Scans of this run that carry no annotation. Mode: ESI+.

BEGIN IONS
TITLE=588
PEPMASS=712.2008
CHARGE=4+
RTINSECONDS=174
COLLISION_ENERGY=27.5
239.1485 9
251.0924 8
261.7724 8
266.5156 7
281.4779 9
283.2645 17
307.2646 43
309.2793 100
310.2826 15
1313.3638 13
1763.9116 12
2524.9805 13
2585.0146 12
END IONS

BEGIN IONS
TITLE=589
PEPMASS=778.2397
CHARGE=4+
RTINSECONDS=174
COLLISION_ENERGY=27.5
221.1393 5
239.1495 8
252.6726 3
283.1750 4
284.9855 3
287.1488 4
297.2297 3
309.2796 100
310.2839 16
327.2029 5
371.2253 3
375.2056 5
419.2285 4
525.1412 3
756.2583 4
827.3840 4
1264.6014 4
1642.6183 4
END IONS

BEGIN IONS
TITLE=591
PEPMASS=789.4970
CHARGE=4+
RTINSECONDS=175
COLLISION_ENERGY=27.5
221.1396 7
239.1494 6
254.9915 3
283.1771 7
283.2641 7
287.1512 4
309.2796 100
310.2839 18
327.2043 6
419.2346 4
3126.3435 6
END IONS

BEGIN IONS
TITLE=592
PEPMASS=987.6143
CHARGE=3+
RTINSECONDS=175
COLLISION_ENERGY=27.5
239.1493 4
283.1766 6
309.2798 100
310.2827 13
327.2058 6
463.2539 6
590.0616 4
652.8960 5
1063.3387 5
1212.7161 5
END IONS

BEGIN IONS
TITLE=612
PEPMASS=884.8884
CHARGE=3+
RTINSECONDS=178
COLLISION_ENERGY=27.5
195.1228 3
199.0965 2
221.1387 3
239.1495 6
243.1235 3
283.1756 7
283.2650 3
287.1501 3
309.2795 100
310.2825 17
327.2016 6
331.1764 3
371.2290 4
375.2012 2
415.2551 2
419.2294 2
459.2437 2
463.2591 3
507.2802 3
518.3226 6
END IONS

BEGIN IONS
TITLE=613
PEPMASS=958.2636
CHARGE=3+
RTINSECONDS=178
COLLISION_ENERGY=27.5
199.0962 2
221.1389 5
239.1494 4
243.1251 3
283.1763 6
287.1481 3
289.2539 2
307.2646 18
308.2679 3
309.2795 100
310.2832 17
327.2034 5
331.1769 2
371.2305 3
375.1992 4
415.2523 5
419.2292 3
463.2555 4
507.2775 3
826.0527 2
1698.5332 3
1889.5469 3
END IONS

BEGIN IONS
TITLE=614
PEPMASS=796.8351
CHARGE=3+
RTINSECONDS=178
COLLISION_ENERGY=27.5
175.0970 5
177.1130 20
183.8432 3
184.0743 4
195.1228 4
199.0966 5
221.1386 3
239.1493 6
283.1762 9
283.2645 8
287.1493 6
291.9713 3
307.2610 3
309.2795 100
310.2830 21
311.2853 4
327.2020 6
331.1776 6
415.2570 5
459.2791 3
965.5869 4
1177.7616 4
END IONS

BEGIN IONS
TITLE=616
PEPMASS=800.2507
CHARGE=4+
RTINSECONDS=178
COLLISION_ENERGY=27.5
219.1249 4
221.1370 5
239.1491 5
283.1757 8
287.1516 5
309.2797 100
310.2838 11
327.2026 6
349.5435 4
375.2059 4
417.5049 5
419.2340 6
518.3200 6
618.0058 5
1190.4320 6
1537.5890 6
END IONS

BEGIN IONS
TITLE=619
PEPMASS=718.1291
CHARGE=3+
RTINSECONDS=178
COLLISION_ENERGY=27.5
177.1122 53
307.2626 100
308.2676 22
309.2805 87
371.5367 21
1313.8024 25
1393.6089 27
1406.8799 25
END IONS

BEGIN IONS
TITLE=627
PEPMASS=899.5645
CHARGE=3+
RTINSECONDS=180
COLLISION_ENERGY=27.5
195.1240 3
221.1386 2
239.1482 5
243.1243 3
283.1763 5
287.1507 3
309.2795 100
310.2826 16
327.2047 5
331.1783 3
371.2300 4
419.2310 2
459.2843 3
463.2551 2
END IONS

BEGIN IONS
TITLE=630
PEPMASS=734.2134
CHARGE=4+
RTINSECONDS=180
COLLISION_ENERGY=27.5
219.6638 3
221.1391 5
239.1496 4
265.2527 4
283.1765 7
283.2633 6
287.1491 4
309.2794 100
310.2842 15
327.2020 6
375.2039 3
415.2525 6
419.2289 4
425.4972 3
463.2518 5
1695.2743 5
1712.8011 4
2030.8547 4
2456.1514 5
2749.8254 5
END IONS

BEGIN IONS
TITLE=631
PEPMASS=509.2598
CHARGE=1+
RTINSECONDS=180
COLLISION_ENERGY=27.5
51.0669 5
59.9718 5
91.9508 32
104.1074 78
105.1109 20
146.9825 30
184.0738 100
185.0770 26
363.2918 7
478.3705 7
491.3329 16
509.2642 38
END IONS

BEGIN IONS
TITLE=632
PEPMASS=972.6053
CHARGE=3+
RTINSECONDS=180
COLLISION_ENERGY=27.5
239.1460 4
241.6432 3
268.7534 3
283.1759 6
309.2796 100
310.2836 13
327.2039 4
339.6400 3
391.4663 4
415.2502 4
507.2854 5
518.3209 7
519.3311 6
611.5963 5
779.0397 6
1034.0819 5
2153.6917 6
END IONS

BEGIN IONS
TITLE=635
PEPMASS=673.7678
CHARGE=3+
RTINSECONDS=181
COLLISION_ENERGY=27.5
139.3257 11
177.1130 31
197.8771 13
225.9815 16
255.6761 14
283.1758 17
307.2633 100
865.8599 19
980.9049 19
END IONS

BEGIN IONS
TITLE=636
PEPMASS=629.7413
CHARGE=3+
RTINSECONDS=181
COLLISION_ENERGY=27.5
133.0859 100
137.2193 28
140.4420 26
148.7705 33
164.1248 34
165.8497 29
196.0692 36
220.6742 37
226.9068 31
234.9368 42
281.2518 37
307.2647 71
358.5652 40
518.3254 59
518.8083 56
748.8847 50
END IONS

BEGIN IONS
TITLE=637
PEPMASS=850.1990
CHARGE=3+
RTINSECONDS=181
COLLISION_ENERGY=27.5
175.0966 3
177.1128 19
195.1236 4
239.1507 5
283.1765 7
283.2657 4
287.1491 3
309.2794 100
309.3139 5
310.2823 26
327.2032 6
371.2324 5
375.2024 4
415.2563 3
669.1105 4
671.7742 3
827.9722 3
933.3411 4
1399.2046 4
1596.4388 4
2085.3892 5
2156.4727 4
END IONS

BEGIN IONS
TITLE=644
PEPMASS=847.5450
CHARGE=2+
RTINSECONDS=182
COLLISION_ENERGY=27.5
131.0705 8
133.0863 92
134.0895 7
137.0596 9
155.0706 7
175.0963 9
177.1127 33
283.1776 10
283.2643 16
307.2637 100
308.2671 19
309.2801 26
310.2825 6
327.2029 8
375.2032 7
419.2284 6
474.0574 6
522.9714 6
951.4578 6
1062.7202 6
1131.3279 6
1396.9746 6
END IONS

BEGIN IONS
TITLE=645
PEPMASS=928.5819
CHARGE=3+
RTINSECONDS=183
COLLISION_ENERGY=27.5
199.0968 3
221.1393 3
239.1506 3
283.1771 4
287.1507 2
309.2796 100
310.2829 23
327.2039 5
331.1768 3
371.2315 4
415.2553 3
419.2288 3
459.2859 3
507.2841 3
END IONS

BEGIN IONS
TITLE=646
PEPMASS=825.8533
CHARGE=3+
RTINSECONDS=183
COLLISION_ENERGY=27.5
175.0967 7
177.1128 25
195.1235 3
199.0964 5
239.1497 7
243.1237 4
283.1771 12
287.1493 6
307.2642 37
308.2683 6
309.2797 100
310.2827 10
327.2033 7
331.1761 8
371.2283 5
375.2032 9
415.2555 3
419.2291 6
463.2588 4
507.2814 3
551.3083 3
1886.9954 3
END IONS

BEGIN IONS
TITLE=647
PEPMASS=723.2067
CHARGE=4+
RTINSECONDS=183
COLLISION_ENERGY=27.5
214.9418 3
239.1507 6
279.9195 4
283.1756 7
283.2630 5
287.1489 5
309.2798 100
310.2836 16
327.2031 5
371.2336 6
727.2750 5
810.1776 6
END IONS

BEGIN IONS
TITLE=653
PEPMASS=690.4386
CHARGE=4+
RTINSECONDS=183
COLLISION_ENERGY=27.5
283.2635 25
303.2689 13
309.2796 100
310.2841 24
426.5750 17
517.5443 17
623.7051 19
656.5252 17
1214.7725 20
END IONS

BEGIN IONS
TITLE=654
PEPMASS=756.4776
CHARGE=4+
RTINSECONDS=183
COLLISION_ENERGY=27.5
233.4206 3
239.1496 6
251.7419 3
280.7422 3
283.1771 5
287.1496 4
309.2794 100
309.3140 4
310.2838 26
311.5664 4
327.2053 7
371.0231 4
381.1974 3
392.6850 3
878.1139 4
884.3893 5
1138.1388 4
END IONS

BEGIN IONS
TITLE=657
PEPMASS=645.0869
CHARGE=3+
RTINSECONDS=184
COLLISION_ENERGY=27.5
133.0857 100
133.0940 16
148.1459 15
177.1126 31
216.2908 20
246.8093 23
258.0366 21
307.2647 41
309.2794 49
562.7522 25
649.1086 27
1348.8108 34
1496.9747 31
1791.1012 31
END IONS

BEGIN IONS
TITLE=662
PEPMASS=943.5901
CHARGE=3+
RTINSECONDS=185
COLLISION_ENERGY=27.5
199.0962 4
221.1393 3
239.1489 5
243.1231 2
265.2523 3
283.1767 3
287.1493 3
307.2659 2
309.2795 100
310.2834 16
327.2018 6
353.3056 2
371.2294 6
510.7318 2
551.3141 2
648.1940 2
726.0182 2
798.1622 2
1900.7549 3
2515.4136 3
END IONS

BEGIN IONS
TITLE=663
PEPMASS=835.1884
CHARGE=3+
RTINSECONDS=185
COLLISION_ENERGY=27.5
175.0974 4
177.1127 16
195.1237 5
199.0972 5
238.8342 3
239.1506 6
283.1763 6
283.2660 3
287.1504 3
309.2797 100
309.3147 5
310.2827 18
327.2032 4
331.1765 4
336.7785 3
371.2302 6
375.2054 4
415.2560 4
545.4873 3
818.6921 3
1323.3707 4
1381.1478 3
END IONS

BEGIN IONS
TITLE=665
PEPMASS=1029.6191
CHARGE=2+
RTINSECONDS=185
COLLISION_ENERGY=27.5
184.0737 6
313.2750 2
459.2501 23
460.2579 3
475.2238 89
494.2373 4
496.3420 4
518.3233 15
534.2967 100
534.3769 3
550.2648 8
653.3654 3
972.1926 3
1772.9330 3
END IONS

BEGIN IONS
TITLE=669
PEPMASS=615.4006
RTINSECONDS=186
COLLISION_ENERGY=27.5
89.0599 63
91.9475 45
91.9536 100
133.0863 33
263.0131 26
263.0412 27
445.5190 33
END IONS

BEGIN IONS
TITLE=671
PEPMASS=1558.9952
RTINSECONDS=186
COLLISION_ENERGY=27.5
146.9814 21
167.5556 11
269.5216 15
271.1355 13
272.8632 13
275.7363 13
459.2501 99
460.2551 18
509.2679 56
518.3231 100
568.3418 30
702.1971 17
908.0616 17
END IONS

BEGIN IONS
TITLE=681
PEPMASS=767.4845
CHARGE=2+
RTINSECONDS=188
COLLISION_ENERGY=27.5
111.0442 7
113.0601 6
131.0712 8
133.0863 85
137.0602 5
155.0709 10
175.0980 5
177.1129 25
200.1191 4
239.1493 9
243.1228 5
283.1774 5
283.2642 9
309.2796 100
310.2822 19
587.8284 5
728.5458 5
909.0998 5
END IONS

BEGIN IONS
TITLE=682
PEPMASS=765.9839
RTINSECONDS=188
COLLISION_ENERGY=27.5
58.9335 28
59.8949 25
72.9443 24
89.0601 100
91.9482 48
91.9544 96
96.9376 43
97.9256 29
133.0865 67
174.0119 31
255.9593 33
274.8453 34
293.8515 30
671.1830 37
END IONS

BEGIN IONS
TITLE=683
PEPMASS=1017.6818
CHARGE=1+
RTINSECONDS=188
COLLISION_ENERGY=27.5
86.0966 3
104.1073 27
184.0739 100
478.3301 4
496.3415 16
522.3572 5
END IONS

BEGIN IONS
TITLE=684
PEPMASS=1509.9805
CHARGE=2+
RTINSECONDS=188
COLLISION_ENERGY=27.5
459.2495 57
460.2531 17
510.3559 4
518.3235 100
519.3267 33
1013.6591 8
1014.6618 9
END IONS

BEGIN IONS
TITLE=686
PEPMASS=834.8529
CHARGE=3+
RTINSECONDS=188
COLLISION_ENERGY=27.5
177.1122 14
239.1497 6
243.1210 3
278.5780 3
283.1772 5
283.2640 5
309.2794 100
310.2837 9
327.2024 8
358.1518 4
371.2299 6
375.2036 4
440.7184 4
499.6873 4
597.0048 4
944.9167 4
1302.2219 5
1470.1971 5
END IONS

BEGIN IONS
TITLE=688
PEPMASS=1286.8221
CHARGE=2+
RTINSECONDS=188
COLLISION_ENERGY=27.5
264.8276 5
459.2484 81
460.2526 14
509.2665 29
518.3224 100
519.3265 18
568.3422 19
2221.2119 9
END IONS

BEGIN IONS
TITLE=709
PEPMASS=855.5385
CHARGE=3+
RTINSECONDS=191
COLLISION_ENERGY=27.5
177.1126 17
195.1233 3
199.0970 3
221.1386 3
239.1496 4
243.1232 3
265.2531 2
283.1768 5
287.1500 3
309.2795 100
310.2830 16
327.2017 4
371.2283 3
END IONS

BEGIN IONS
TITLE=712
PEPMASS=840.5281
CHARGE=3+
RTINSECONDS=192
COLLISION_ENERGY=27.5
175.0970 3
177.1130 12
195.1227 3
199.0977 2
221.1384 3
239.1491 4
243.1232 3
265.2537 3
283.1768 7
287.1497 3
309.2795 100
310.2834 11
327.2045 4
331.1746 3
371.2299 3
375.2019 4
415.2567 3
507.2844 3
1268.1307 2
1298.9650 2
1796.6454 2
END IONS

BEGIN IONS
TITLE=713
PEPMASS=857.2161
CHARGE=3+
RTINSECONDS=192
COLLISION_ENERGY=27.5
177.1119 18
209.1785 4
283.1759 11
283.2636 10
309.2796 100
310.2823 29
327.2025 14
359.8946 5
365.3070 5
370.4173 5
371.2325 11
415.2546 6
433.9148 5
504.3221 6
595.9775 5
647.3202 6
662.3206 6
869.0174 7
1033.8103 7
1118.6573 6
1507.3108 7
2031.8146 7
END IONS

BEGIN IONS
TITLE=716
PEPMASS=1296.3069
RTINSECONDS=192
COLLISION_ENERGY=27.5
91.9499 30
95.8753 6
99.9940 7
104.1073 100
133.0867 14
154.9692 7
182.2307 9
184.0742 16
309.2785 22
339.0008 9
459.2501 46
460.2510 16
518.3187 20
519.3239 11
653.5229 8
668.8273 8
676.5891 8
926.5932 11
1079.4359 8
END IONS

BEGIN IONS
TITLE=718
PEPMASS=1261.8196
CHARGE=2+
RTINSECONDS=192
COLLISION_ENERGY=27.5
204.3830 3
206.8468 3
217.4239 3
232.3192 3
238.0398 4
239.3719 3
273.4275 3
384.7863 3
459.2497 86
460.2548 11
518.3241 100
519.3294 20
1013.6678 10
1681.3171 5
1834.8287 5
END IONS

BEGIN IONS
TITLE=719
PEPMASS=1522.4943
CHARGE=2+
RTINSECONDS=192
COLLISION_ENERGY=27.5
224.0721 5
261.9403 5
280.2030 4
300.7069 5
459.2495 53
485.2669 17
496.3416 7
518.3239 100
519.3292 19
544.3408 20
1013.6595 8
1143.7319 7
1165.8123 8
END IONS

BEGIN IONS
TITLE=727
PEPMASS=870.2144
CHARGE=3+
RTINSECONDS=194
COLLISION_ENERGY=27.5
195.1227 2
199.0977 3
221.1401 3
239.1509 4
243.1230 3
283.1767 5
287.1506 4
307.2634 9
308.2686 3
309.2794 100
310.2841 14
327.2043 6
331.1775 3
371.2305 3
375.2043 3
415.2569 3
419.2295 2
463.2614 3
507.2874 2
END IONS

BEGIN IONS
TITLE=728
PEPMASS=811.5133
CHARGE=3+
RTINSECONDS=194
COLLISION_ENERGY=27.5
175.0969 3
177.1130 13
195.1228 3
199.0975 3
221.1387 2
239.1488 6
243.1229 3
265.2531 2
283.1764 7
287.1496 3
309.2796 100
310.2825 17
327.2023 4
331.1778 3
335.5430 2
371.2292 4
507.2806 3
541.6946 2
1685.0669 3
END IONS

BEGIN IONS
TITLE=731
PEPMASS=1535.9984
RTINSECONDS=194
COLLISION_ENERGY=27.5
115.3268 6
127.3830 5
146.9826 11
319.4628 6
353.4923 7
452.3953 7
459.2495 100
460.2536 25
485.2659 59
486.2692 17
517.9315 6
518.3233 89
519.3257 29
544.3394 47
545.3428 25
1150.7692 7
END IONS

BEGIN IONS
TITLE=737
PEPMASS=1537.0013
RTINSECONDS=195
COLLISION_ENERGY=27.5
155.0808 29
459.2488 100
460.2543 72
485.2617 78
486.2657 43
518.3207 98
519.3253 79
544.3381 51
545.3418 53
1001.3215 33
1090.8693 31
1259.7500 35
END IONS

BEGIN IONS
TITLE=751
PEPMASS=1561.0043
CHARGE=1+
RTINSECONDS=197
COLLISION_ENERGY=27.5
137.0332 4
146.9815 7
303.4117 6
332.0418 6
459.2491 53
485.2656 98
518.3214 45
544.3394 100
590.7313 6
618.0053 6
END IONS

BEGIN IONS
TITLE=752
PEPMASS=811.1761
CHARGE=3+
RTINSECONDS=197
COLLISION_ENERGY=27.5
175.0967 3
177.1131 13
184.0735 6
195.1231 3
199.0985 3
204.6647 2
221.1385 4
239.1496 5
283.1748 6
287.1476 3
306.6448 2
309.2794 100
310.2828 8
327.2014 4
331.1772 3
371.2295 3
511.4001 3
756.8632 4
828.9711 3
END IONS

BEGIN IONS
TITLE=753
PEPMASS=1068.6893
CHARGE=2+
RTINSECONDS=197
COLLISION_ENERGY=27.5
146.9821 13
177.1121 9
184.0741 85
185.0767 8
309.2798 64
367.2288 7
485.2656 89
486.2691 98
487.2716 82
488.2725 39
505.3496 11
518.3247 13
522.3575 37
523.3615 43
529.3520 11
544.3378 65
545.3442 84
546.3477 100
547.3524 64
576.2734 10
1161.6326 9
1271.8016 10
END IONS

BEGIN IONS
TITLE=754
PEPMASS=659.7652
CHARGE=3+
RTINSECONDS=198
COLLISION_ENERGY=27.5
151.5648 4
161.9669 4
177.1122 17
190.6082 4
197.1272 3
239.1497 5
251.0067 4
283.1739 6
283.2635 17
309.2796 100
310.2832 11
443.4875 5
END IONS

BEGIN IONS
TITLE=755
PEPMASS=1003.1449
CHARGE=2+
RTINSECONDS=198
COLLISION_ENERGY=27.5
147.6157 2
173.6866 3
177.1129 16
235.6322 3
241.0885 3
267.5786 4
279.0318 3
309.2249 4
309.2797 100
310.2839 21
334.0189 3
353.3056 4
913.6594 4
1769.9753 5
END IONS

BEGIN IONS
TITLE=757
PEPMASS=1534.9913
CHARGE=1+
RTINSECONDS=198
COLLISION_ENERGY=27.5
118.2746 34
154.1719 38
171.1500 34
276.0586 34
459.2486 100
485.2644 87
518.3207 95
524.5134 37
544.3403 71
601.4022 37
756.8005 38
1295.8248 41
1381.9446 41
END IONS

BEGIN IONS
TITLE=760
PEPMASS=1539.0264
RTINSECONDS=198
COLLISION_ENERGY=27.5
134.7053 37
171.3624 33
184.0742 100
238.3592 35
345.6998 36
496.3410 59
522.3531 84
1521.8960 47
END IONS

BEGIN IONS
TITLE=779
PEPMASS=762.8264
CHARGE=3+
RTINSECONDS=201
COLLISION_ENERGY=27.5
175.0967 2
177.1128 14
221.1383 4
239.1508 3
283.1760 3
309.2796 100
310.2828 26
327.2018 4
371.2284 4
415.2569 3
551.3013 2
702.5755 3
779.2452 3
1829.6835 3
END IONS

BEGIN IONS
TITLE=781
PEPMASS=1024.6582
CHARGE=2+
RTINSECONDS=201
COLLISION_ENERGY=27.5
177.1120 11
179.4585 2
184.0737 36
239.1502 3
239.2626 3
309.2797 100
310.2847 5
379.7633 3
417.1870 3
478.3350 7
485.2692 10
486.2698 10
496.3420 36
511.3946 8
529.4006 37
544.3425 7
545.3481 10
END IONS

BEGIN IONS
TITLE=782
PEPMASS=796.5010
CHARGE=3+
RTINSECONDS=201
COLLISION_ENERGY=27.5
174.8005 2
175.0964 5
177.1127 26
177.7667 2
199.0970 5
212.2797 3
239.1489 6
283.1769 7
287.1490 6
309.2797 100
310.2823 12
327.2019 4
331.1754 4
371.2296 4
466.8633 4
640.3026 4
658.1613 3
1617.6582 5
END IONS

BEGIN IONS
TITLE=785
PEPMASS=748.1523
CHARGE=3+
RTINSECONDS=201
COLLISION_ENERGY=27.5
155.0709 3
175.0964 4
177.1128 16
221.1375 2
239.1495 3
283.1761 3
283.2639 6
309.2797 100
310.2835 20
327.2018 4
371.2290 3
463.2597 2
503.3087 3
551.3043 2
END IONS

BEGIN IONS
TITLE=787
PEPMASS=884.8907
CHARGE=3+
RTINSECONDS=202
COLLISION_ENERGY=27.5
221.1381 4
235.0320 3
261.1857 3
281.2514 3
281.6019 4
283.1769 7
309.2797 100
310.2831 18
311.2849 4
375.1954 4
480.5082 4
763.7485 5
803.8528 5
1008.6446 5
1333.1567 6
2009.6075 6
2019.1240 5
2318.2986 6
2567.6526 5
2652.4392 6
END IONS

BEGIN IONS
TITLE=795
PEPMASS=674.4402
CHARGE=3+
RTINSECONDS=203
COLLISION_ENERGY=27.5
155.0707 4
175.0971 4
177.1128 17
184.0739 4
199.0965 2
221.1396 4
239.1503 3
265.2541 3
283.1771 4
283.2637 7
309.2794 100
310.2830 20
327.2033 3
371.2285 3
375.2052 2
415.2583 3
459.2834 2
507.2819 2
END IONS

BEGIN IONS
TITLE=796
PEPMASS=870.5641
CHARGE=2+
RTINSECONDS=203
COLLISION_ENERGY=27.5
131.0707 6
133.0863 58
137.0600 4
155.0706 4
175.0965 3
177.1127 18
195.1231 3
221.1386 4
239.1497 4
283.1756 6
287.1496 3
309.2795 100
310.2834 6
327.2017 5
331.1771 2
371.2283 3
375.2007 3
415.2533 2
419.2299 3
463.2559 2
END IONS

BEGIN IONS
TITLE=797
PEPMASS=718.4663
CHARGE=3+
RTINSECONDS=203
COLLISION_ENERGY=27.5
175.0965 3
177.1127 13
221.1392 2
239.1488 3
283.1763 4
309.2795 100
310.2826 21
327.2024 3
371.2290 3
415.2551 2
END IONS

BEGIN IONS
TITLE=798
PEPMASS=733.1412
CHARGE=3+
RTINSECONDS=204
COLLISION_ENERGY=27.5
155.0703 2
175.0966 3
177.1126 12
221.1391 2
239.1486 3
283.1756 3
309.2795 100
310.2829 10
327.2030 3
371.2299 3
END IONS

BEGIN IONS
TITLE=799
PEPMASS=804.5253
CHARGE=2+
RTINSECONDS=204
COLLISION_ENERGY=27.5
111.0438 6
113.0595 7
131.0700 7
133.0863 100
137.0597 6
155.0702 6
175.0964 6
177.1127 29
199.0967 5
221.1394 5
239.1496 9
243.1233 5
283.1760 8
283.2638 4
287.1500 6
309.2794 84
310.2845 6
327.2025 8
331.1765 5
375.2030 4
419.2307 7
463.2538 5
END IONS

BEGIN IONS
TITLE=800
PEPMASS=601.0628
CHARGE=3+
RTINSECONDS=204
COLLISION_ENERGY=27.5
127.3287 30
128.7854 35
133.0862 53
156.7569 39
159.9630 37
161.9250 37
165.8213 34
177.1125 43
240.0474 38
248.1125 48
249.9845 46
283.2640 79
291.4814 48
309.2814 100
318.2998 51
336.8084 49
426.9306 57
472.7309 56
664.9696 62
672.2181 57
1308.1437 74
1542.4402 74
END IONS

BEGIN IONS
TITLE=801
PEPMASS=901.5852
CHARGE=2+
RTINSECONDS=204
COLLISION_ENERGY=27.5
131.0704 3
133.0864 31
139.0769 3
177.1120 8
189.1626 3
218.9713 4
246.9564 3
283.2638 100
309.2804 5
370.0264 4
419.2290 5
516.4254 4
686.1843 5
1103.5192 5
1130.4878 5
1294.4161 5
END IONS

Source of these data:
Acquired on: Thermo Q Exactive Orbitrap
Run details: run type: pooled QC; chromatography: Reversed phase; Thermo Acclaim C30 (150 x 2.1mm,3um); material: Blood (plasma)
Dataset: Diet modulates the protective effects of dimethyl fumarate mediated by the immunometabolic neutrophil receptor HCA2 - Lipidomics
